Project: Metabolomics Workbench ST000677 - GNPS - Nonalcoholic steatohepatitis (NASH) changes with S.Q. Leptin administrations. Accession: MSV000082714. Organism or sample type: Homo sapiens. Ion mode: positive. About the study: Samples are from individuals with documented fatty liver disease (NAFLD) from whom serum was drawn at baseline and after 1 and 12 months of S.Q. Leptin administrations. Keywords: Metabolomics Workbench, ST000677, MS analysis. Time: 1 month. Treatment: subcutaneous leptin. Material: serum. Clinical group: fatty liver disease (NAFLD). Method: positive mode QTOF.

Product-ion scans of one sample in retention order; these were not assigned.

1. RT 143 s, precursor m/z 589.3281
Intense, >30%: 589.328. Moderate, 5-30%: 59.063. Faint, <5%: 311.256; 531.274; 587.454.

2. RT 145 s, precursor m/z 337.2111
Intense, >30%: 59.062; 337.214. Moderate, 5-30%: 279.090; 319.259. Faint, <5%: 201.047; 216.949; 254.143.

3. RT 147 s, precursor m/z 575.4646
Intense, >30%: 557.457; 575.466. Moderate, 5-30%: 149.023; 205.085; 279.158; 279.229; 280.164; 389.339; 539.444. Faint, <5%: 463.344; 475.386; 487.284; 546.335; 546.362.

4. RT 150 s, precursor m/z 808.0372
Intense, >30%: 546.352. Moderate, 5-30%: 487.279; 808.033.

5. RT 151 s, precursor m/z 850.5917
Intense, >30%: 546.351; 850.589. Moderate, 5-30%: 465.238; 487.284; 568.337.

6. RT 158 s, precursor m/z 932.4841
Intense, >30%: 637.307; 654.333. Moderate, 5-30%: 581.243; 932.490. Faint, <5%: 279.159.

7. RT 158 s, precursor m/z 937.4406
Intense, >30%: 301.141; 659.288; 937.440.

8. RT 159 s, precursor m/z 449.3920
Intense, >30%: 59.062; 413.340; 431.349; 449.394. Moderate, 5-30%: 301.146; 307.221; 315.233; 315.263; 395.329; 403.352; 403.368. Faint, <5%: 279.227; 389.239; 431.397.

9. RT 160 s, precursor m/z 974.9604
Intense, >30%: 637.305; 659.288; 974.962. Moderate, 5-30%: 581.240; 638.310; 654.328; 660.292. Faint, <5%: 639.310; 640.323; 655.338; 966.448.

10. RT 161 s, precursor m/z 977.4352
Intense, >30%: 659.286; 977.441. Moderate, 5-30%: 660.299.

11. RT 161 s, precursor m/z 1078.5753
Intense, >30%: 531.274; 1078.575. Moderate, 5-30%: 397.201; 548.304. Faint, <5%: 119.086; 411.181.

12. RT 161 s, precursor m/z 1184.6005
Intense, >30%: 531.275; 1184.602. Moderate, 5-30%: 397.202; 548.303; 637.307. Faint, <5%: 411.181; 654.333.

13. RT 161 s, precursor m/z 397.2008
Intense, >30%: 119.086; 397.204. Moderate, 5-30%: 133.062; 135.081; 263.128. Faint, <5%: 83.053; 149.091; 151.074; 157.096; 199.110; 207.094; 315.226; 337.204; 337.293.

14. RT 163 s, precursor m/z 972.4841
Intense, >30%: 637.305; 654.332; 972.482. Moderate, 5-30%: 581.243; 638.309. Faint, <5%: 655.340.

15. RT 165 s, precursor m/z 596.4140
Intense, >30%: 403.359; 543.474; 561.489. Moderate, 5-30%: 137.059; 279.231; 427.353; 525.465; 543.370; 560.475; 578.487; 579.498. Faint, <5%: 392.365; 435.365; 468.353.

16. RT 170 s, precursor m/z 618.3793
Intense, >30%: 88.113; 618.375. Moderate, 5-30%: 531.270. Faint, <5%: 219.180; 337.231; 337.247; 338.237; 339.252; 340.254; 531.299; 600.445; 616.512.

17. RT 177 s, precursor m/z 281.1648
Intense, >30%: 149.023; 150.026; 151.028. Moderate, 5-30%: 206.089; 207.088; 281.163. Faint, <5%: 121.028; 122.033; 123.034; 205.083; 245.225.

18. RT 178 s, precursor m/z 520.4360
Intense, >30%: 503.412. Moderate, 5-30%: 184.072; 223.168; 239.162; 279.232; 355.258; 361.314; 393.304; 467.396; 485.376; 485.401; 502.320; 503.292; 503.360.

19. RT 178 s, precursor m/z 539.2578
Intense, >30%: 539.250. Moderate, 5-30%: 159.080; 184.071; 231.076; 483.197. Faint, <5%: 107.051; 131.085; 175.014; 185.077; 253.125; 504.414; 521.381; 522.436; 537.555.

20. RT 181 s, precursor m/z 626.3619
Intense, >30%: 433.366; 609.404; 626.367. Moderate, 5-30%: 88.111; 167.068. Faint, <5%: 279.236; 435.338; 537.443; 590.499; 591.455; 591.487; 591.518; 609.443; 609.527.

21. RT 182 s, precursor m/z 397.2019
Intense, >30%: 119.086; 397.204. Moderate, 5-30%: 133.065; 263.129; 338.961. Faint, <5%: 107.083; 111.045; 119.027; 133.100; 135.080; 159.110; 189.126; 207.108; 365.301.

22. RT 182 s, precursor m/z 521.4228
Intense, >30%: 521.423. Moderate, 5-30%: 279.232; 467.382; 486.406; 503.408; 504.300; 504.408; 504.422. Faint, <5%: 223.165; 251.211; 349.306; 467.407; 468.383; 503.450.

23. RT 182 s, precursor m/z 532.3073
Intense, >30%: 119.085; 120.089. Moderate, 5-30%: 133.065; 134.068; 263.127; 264.130; 307.114; 308.123; 397.196; 398.202; 411.178; 412.188. Faint, <5%: 236.148; 244.105.

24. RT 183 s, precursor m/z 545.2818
Intense, >30%: 435.169; 545.278. Moderate, 5-30%: 183.041; 229.001; 379.110. Faint, <5%: 165.030; 361.095.

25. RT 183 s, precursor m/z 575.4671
Intense, >30%: 575.464. Moderate, 5-30%: 149.023; 279.161; 280.163; 539.444; 557.458. Faint, <5%: 150.027; 205.088; 279.228; 403.354; 433.153; 461.377; 521.431; 573.553.

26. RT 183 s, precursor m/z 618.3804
Intense, >30%: 618.376. Moderate, 5-30%: 88.113; 337.233; 531.279. Faint, <5%: 88.077; 282.251; 338.231; 338.253; 339.256; 340.260; 435.170; 600.455; 616.449; 616.499.

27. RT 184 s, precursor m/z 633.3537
Intense, >30%: 59.062; 88.114; 102.128; 103.085; 435.181; 436.172; 546.287. Moderate, 5-30%: 196.037; 219.144; 219.172; 229.004; 353.205; 513.331; 531.290.

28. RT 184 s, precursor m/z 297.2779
Intense, >30%: 149.022; 150.025; 280.162. Moderate, 5-30%: 205.088; 206.089; 279.233; 297.278. Faint, <5%: 121.030.

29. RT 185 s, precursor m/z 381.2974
Intense, >30%: 381.296. Moderate, 5-30%: 102.128; 103.131. Faint, <5%: 60.084; 103.083; 175.142; 205.094; 214.993; 222.966; 279.096; 321.209; 363.304; 363.334; 364.297.

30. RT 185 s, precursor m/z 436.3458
Intense, >30%: 149.022; 377.132; 419.352; 436.346. Moderate, 5-30%: 229.007; 335.221; 365.328; 391.274; 391.293; 391.364; 395.117; 401.336; 401.355; 419.320.
